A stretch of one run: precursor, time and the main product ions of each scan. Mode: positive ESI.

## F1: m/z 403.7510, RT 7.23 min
81.0714[20%]; 86.0931[28%]; 118.9049[13%]; 120.0828[100%]; 166.0892[88%]; 167.0934[30%]; 303.1949[13%]; 305.1733[12%]; 311.1902[20%]; 312.2127[15%]; 313.2045[16%]; 329.1928[20%]; 331.2197[28%]; 340.2242[14%]; 343.1969[18%]; 349.1551[14%]; 361.2040[17%]; 372.7628[14%]; 374.1395[13%]; 385.7580[64%]; 394.7504[13%]; 395.7650[14%]

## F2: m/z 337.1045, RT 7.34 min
115.8804[7%]; 174.9888[5%]; 187.1509[7%]; 258.2504[4%]; 288.1449[11%]; 294.7469[7%]; 303.1415[5%]; 303.1710[11%]; 303.2366[9%]; 331.2158[52%]; 332.2238[6%]; 335.1763[7%]; 335.2537[7%]; 337.1073[100%]

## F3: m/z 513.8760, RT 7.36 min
86.0962[15%]; 125.0004[13%]; 239.2362[35%]; 257.2491[49%]; 311.1902[61%]; 313.2064[34%]; 329.2012[30%]; 331.2170[72%]; 332.2260[21%]; 339.2215[14%]; 374.7527[17%]; 385.6985[16%]; 385.7549[100%]; 386.2652[29%]; 386.7513[23%]; 394.7621[95%]; 395.2560[27%]; 476.3130[48%]; 477.3188[35%]; 478.3336[43%]; 479.3416[18%]; 504.3437[34%]

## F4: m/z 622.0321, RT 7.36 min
104.1055[4%]; 126.0234[4%]; 133.0837[4%]; 180.9797[5%]; 184.0747[52%]; 247.9350[6%]; 287.9626[5%]; 288.9385[5%]; 302.2130[5%]; 343.2029[5%]; 349.1817[6%]; 351.9624[6%]; 353.9565[5%]; 373.8877[5%]; 393.9736[5%]; 478.3235[5%]; 494.0372[4%]; 517.9968[5%]; 535.9927[5%]; 540.0063[10%]; 619.3745[7%]; 622.0291[100%]

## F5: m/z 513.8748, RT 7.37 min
124.9992[13%]; 137.0006[18%]; 184.0749[13%]; 239.2386[47%]; 267.1431[13%]; 303.1891[13%]; 311.1928[50%]; 312.1932[12%]; 313.2080[28%]; 329.1993[36%]; 331.2182[100%]; 349.2261[13%]; 385.7544[98%]; 386.2628[33%]; 394.7597[57%]; 395.2570[12%]; 450.2982[18%]; 476.3156[28%]; 477.3135[14%]; 478.3307[78%]; 479.3380[17%]; 504.3506[11%]

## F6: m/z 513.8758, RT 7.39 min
184.0780[13%]; 239.2457[13%]; 303.1795[22%]; 311.1925[25%]; 313.2087[46%]; 329.2023[57%]; 331.2160[65%]; 332.2235[13%]; 385.2328[10%]; 385.7614[100%]; 386.2149[16%]; 386.2565[35%]; 394.7567[36%]; 394.8175[9%]; 395.2643[41%]; 395.7703[9%]; 417.2363[10%]; 450.2877[9%]; 476.3147[37%]; 477.3151[9%]; 478.3371[46%]; 510.4030[8%]

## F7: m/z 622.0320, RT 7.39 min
125.0026[7%]; 181.0528[5%]; 184.0753[17%]; 191.9998[5%]; 245.9346[6%]; 247.9306[10%]; 249.9202[5%]; 254.9352[5%]; 289.9489[9%]; 292.1058[6%]; 361.9189[5%]; 373.7646[6%]; 398.8602[5%]; 415.9832[8%]; 455.9880[8%]; 475.9993[7%]; 476.3036[8%]; 477.9945[6%]; 539.9991[10%]; 619.3501[5%]; 619.3848[9%]; 622.0310[100%]

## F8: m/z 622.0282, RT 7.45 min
124.9981[4%]; 184.0756[13%]; 188.9987[4%]; 212.9153[4%]; 222.9172[4%]; 245.9334[4%]; 247.9321[4%]; 287.9280[4%]; 289.9514[4%]; 296.9356[4%]; 329.9603[4%]; 393.9756[9%]; 413.7792[4%]; 476.0238[4%]; 505.9614[4%]; 522.6201[4%]; 535.6713[4%]; 539.9924[4%]; 586.4156[5%]; 619.3603[7%]; 620.4688[6%]; 622.0344[100%]

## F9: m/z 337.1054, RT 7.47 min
83.0852[22%]; 221.0293[44%]; 277.1812[33%]; 290.9010[25%]; 303.2330[100%]; 307.7919[33%]; 313.2043[32%]; 331.2215[65%]; 332.2219[26%]

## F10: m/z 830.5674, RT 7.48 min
146.9813[9%]; 184.0746[49%]; 187.0187[7%]; 277.9688[11%]; 283.9919[8%]; 303.3020[11%]; 305.9787[7%]; 339.2815[8%]; 478.3193[11%]; 490.2513[9%]; 625.5212[11%]; 647.4649[10%]; 647.5054[14%]; 648.5192[15%]; 649.5002[15%]; 651.5117[11%]; 771.4725[17%]; 771.5157[19%]; 772.5125[18%]; 828.4460[13%]; 828.5219[11%]; 830.5627[100%]

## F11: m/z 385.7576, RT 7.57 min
86.0965[45%]; 109.1022[25%]; 111.0849[13%]; 163.0156[25%]; 180.9584[23%]; 210.1449[18%]; 219.0916[20%]; 258.0456[13%]; 283.1657[23%]; 311.1920[100%]; 313.2070[31%]; 329.2003[96%]; 330.2105[13%]; 331.1795[13%]; 331.2161[80%]; 332.2224[21%]; 338.3472[23%]; 340.2502[15%]; 349.2341[27%]; 357.2270[20%]; 383.2989[15%]; 385.7600[75%]

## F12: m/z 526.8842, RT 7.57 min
135.1156[17%]; 311.1874[63%]; 312.1920[25%]; 313.1970[28%]; 329.1987[37%]; 331.2214[35%]; 332.2062[17%]; 385.2934[17%]; 385.7592[100%]; 385.9624[16%]; 386.2597[19%]; 387.2636[19%]; 394.7649[53%]; 395.2553[44%]; 450.2955[19%]; 476.3147[98%]; 477.3178[31%]; 478.3295[53%]; 479.3328[18%]; 524.3212[19%]; 524.4239[16%]; 525.3688[31%]

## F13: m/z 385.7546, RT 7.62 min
97.0621[14%]; 109.1027[20%]; 163.0146[46%]; 184.1651[14%]; 189.1611[14%]; 193.0464[14%]; 217.9903[14%]; 259.1260[14%]; 303.1912[20%]; 311.1575[16%]; 311.1895[69%]; 312.1917[16%]; 313.2082[73%]; 329.2081[36%]; 331.1824[16%]; 331.2151[100%]; 332.2203[27%]; 333.2206[17%]; 338.3422[16%]; 339.2202[15%]; 357.2407[24%]; 383.2732[18%]

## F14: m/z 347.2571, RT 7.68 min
89.0580[4%]; 135.0036[5%]; 168.0421[7%]; 199.1449[4%]; 259.2433[4%]; 302.0365[4%]; 310.2146[4%]; 329.1429[4%]; 330.0859[6%]; 345.2105[4%]; 347.2610[100%]

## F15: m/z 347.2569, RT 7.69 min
136.0726[12%]; 190.9951[6%]; 226.9899[15%]; 278.2079[7%]; 322.1781[9%]; 345.1550[6%]; 345.1845[5%]; 345.2180[7%]; 347.2584[100%]

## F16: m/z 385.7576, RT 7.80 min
81.0691[33%]; 86.0948[25%]; 109.1044[20%]; 125.0070[21%]; 127.1114[15%]; 147.1212[12%]; 163.0160[17%]; 184.0790[13%]; 214.0118[11%]; 268.1495[16%]; 293.1787[21%]; 293.2179[12%]; 295.1955[11%]; 311.1910[100%]; 313.2038[42%]; 329.1939[33%]; 331.2174[91%]; 338.3351[12%]; 357.2378[16%]; 367.3377[13%]; 377.9376[13%]; 385.7570[50%]

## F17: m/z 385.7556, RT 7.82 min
86.0949[36%]; 109.1016[67%]; 133.1028[19%]; 147.1176[19%]; 163.0128[21%]; 181.0246[26%]; 226.2268[20%]; 303.1853[22%]; 311.1888[100%]; 313.1825[28%]; 313.2094[38%]; 329.2030[18%]; 330.2083[21%]; 331.2132[97%]; 332.2193[34%]; 338.3472[43%]; 339.2293[25%]; 349.2206[18%]; 365.3396[26%]; 367.3358[41%]; 368.3438[20%]; 385.7603[35%]

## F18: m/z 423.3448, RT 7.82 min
86.0982[13%]; 179.0058[10%]; 198.9709[10%]; 203.1299[12%]; 229.0768[16%]; 262.1086[10%]; 285.2478[10%]; 304.9843[12%]; 313.1996[13%]; 317.1633[13%]; 330.2142[17%]; 339.1813[18%]; 339.2240[12%]; 343.1991[22%]; 348.8545[10%]; 354.9640[12%]; 361.2074[28%]; 367.2007[10%]; 369.2320[11%]; 401.2721[11%]; 409.3503[10%]; 423.3434[100%]

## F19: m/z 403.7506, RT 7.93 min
109.1034[60%]; 125.0067[46%]; 169.0172[23%]; 199.0211[26%]; 303.1865[46%]; 311.1914[86%]; 313.2005[55%]; 317.2095[22%]; 329.1961[100%]; 331.2113[50%]; 332.2203[33%]; 365.3438[28%]; 381.2494[21%]; 382.7384[23%]; 383.3594[32%]; 385.7626[70%]; 385.9450[27%]; 386.2623[39%]; 386.3455[23%]; 394.7578[56%]; 395.2710[59%]; 401.3141[37%]

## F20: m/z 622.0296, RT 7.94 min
140.0734[8%]; 168.0034[6%]; 206.9717[5%]; 212.7641[5%]; 232.0558[5%]; 245.9365[9%]; 250.9352[7%]; 289.9453[8%]; 311.1718[7%]; 329.9681[7%]; 333.2386[6%]; 364.2197[6%]; 476.1742[6%]; 506.3465[6%]; 540.0057[12%]; 558.0247[5%]; 600.6681[6%]; 619.3729[9%]; 620.4363[6%]; 620.4816[7%]; 620.5185[6%]; 622.0300[100%]

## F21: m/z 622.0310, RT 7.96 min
122.0340[3%]; 135.1151[3%]; 159.1137[3%]; 191.9665[6%]; 222.9465[3%]; 245.9449[3%]; 258.0029[3%]; 265.2496[3%]; 274.0915[3%]; 274.9273[3%]; 274.9492[4%]; 309.2180[4%]; 309.9466[3%]; 448.1719[3%]; 455.9925[5%]; 539.7372[3%]; 540.0080[10%]; 558.0157[7%]; 562.6500[3%]; 592.4255[3%]; 619.3407[3%]; 622.0284[100%]

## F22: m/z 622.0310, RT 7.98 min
123.0571[5%]; 184.0733[6%]; 203.0447[4%]; 245.9411[4%]; 250.9427[4%]; 265.9435[4%]; 270.0099[5%]; 277.2162[5%]; 287.9489[4%]; 307.9067[4%]; 323.1702[4%]; 351.9665[5%]; 393.9647[6%]; 413.9783[8%]; 433.9898[4%]; 540.0039[5%]; 541.0069[5%]; 558.0163[16%]; 602.9159[4%]; 619.2620[4%]; 619.3297[5%]; 622.0302[100%]

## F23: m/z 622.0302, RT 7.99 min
137.0603[5%]; 206.9711[5%]; 218.0864[4%]; 243.9409[8%]; 247.9323[5%]; 268.9243[5%]; 274.9262[11%]; 290.9306[6%]; 292.0991[5%]; 339.2986[5%]; 353.9521[5%]; 393.9722[11%]; 415.2497[5%]; 476.3172[5%]; 477.9950[5%]; 504.3336[5%]; 540.0001[8%]; 585.0574[5%]; 619.2363[7%]; 619.3972[12%]; 620.5148[6%]; 622.0324[100%]

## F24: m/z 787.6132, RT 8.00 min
86.0977[2%]; 125.0004[2%]; 166.0637[1%]; 184.0745[100%]; 185.0792[9%]; 476.3137[1%]; 504.3412[1%]; 599.5021[3%]; 600.5162[2%]; 603.5336[1%]; 605.5521[4%]; 606.5518[2%]; 783.5797[13%]; 784.5762[7%]; 785.5793[1%]; 787.6035[16%]

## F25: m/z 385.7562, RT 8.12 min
87.0795[13%]; 119.0800[16%]; 125.0991[10%]; 157.1256[12%]; 163.0201[10%]; 212.9997[12%]; 301.9268[11%]; 310.2581[11%]; 311.1898[100%]; 312.1523[13%]; 313.2026[41%]; 321.3862[11%]; 329.2057[47%]; 330.2069[16%]; 331.2096[77%]; 332.2141[30%]; 339.2180[20%]; 373.7583[11%]; 383.2741[21%]; 383.3401[16%]; 383.4448[34%]; 385.7596[51%]

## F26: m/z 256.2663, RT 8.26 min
102.0930[57%]; 115.9664[70%]; 149.1337[63%]; 156.9043[80%]; 160.1167[100%]; 192.9064[50%]; 238.2625[24%]

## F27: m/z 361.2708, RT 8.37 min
121.0327[10%]; 136.9311[7%]; 304.2427[8%]; 357.1895[5%]; 361.2757[100%]

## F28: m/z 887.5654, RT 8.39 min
125.0026[8%]; 184.0737[33%]; 198.2267[7%]; 341.3127[25%]; 342.3261[7%]; 548.5289[6%]; 550.4879[6%]; 621.7570[8%]; 623.4953[20%]; 624.5231[7%]; 625.5123[7%]; 627.5413[100%]; 628.5413[44%]; 629.5413[10%]; 630.5734[7%]; 695.4725[6%]; 701.5602[18%]; 702.5680[15%]; 731.4526[8%]; 883.4915[7%]; 884.4460[7%]; 887.5608[10%]

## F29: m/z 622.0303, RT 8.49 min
169.0148[5%]; 183.9514[4%]; 184.0747[5%]; 243.2908[4%]; 245.9452[5%]; 269.9382[5%]; 287.9588[5%]; 289.2499[5%]; 292.9210[6%]; 393.9735[5%]; 436.0098[4%]; 477.9924[6%]; 495.9926[4%]; 519.3447[5%]; 536.4331[5%]; 573.3808[4%]; 586.9537[4%]; 618.3987[4%]; 619.3632[7%]; 619.3979[7%]; 620.3820[4%]; 622.0312[100%]

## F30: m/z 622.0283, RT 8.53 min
104.0772[4%]; 121.1001[4%]; 123.0794[4%]; 173.0684[4%]; 243.9422[3%]; 245.9336[11%]; 249.9350[4%]; 254.2329[4%]; 254.9007[4%]; 274.9380[6%]; 289.9261[4%]; 311.9403[4%]; 312.8950[3%]; 316.9467[4%]; 331.9594[5%]; 365.2794[4%]; 455.9914[7%]; 618.4672[4%]; 619.3636[7%]; 619.4344[4%]; 620.4070[4%]; 622.0308[100%]

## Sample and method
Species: Mus musculus
Mass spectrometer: maXis
Sample: material: fetal brain; treatment: poly I:C, no Streptococcus
Dataset: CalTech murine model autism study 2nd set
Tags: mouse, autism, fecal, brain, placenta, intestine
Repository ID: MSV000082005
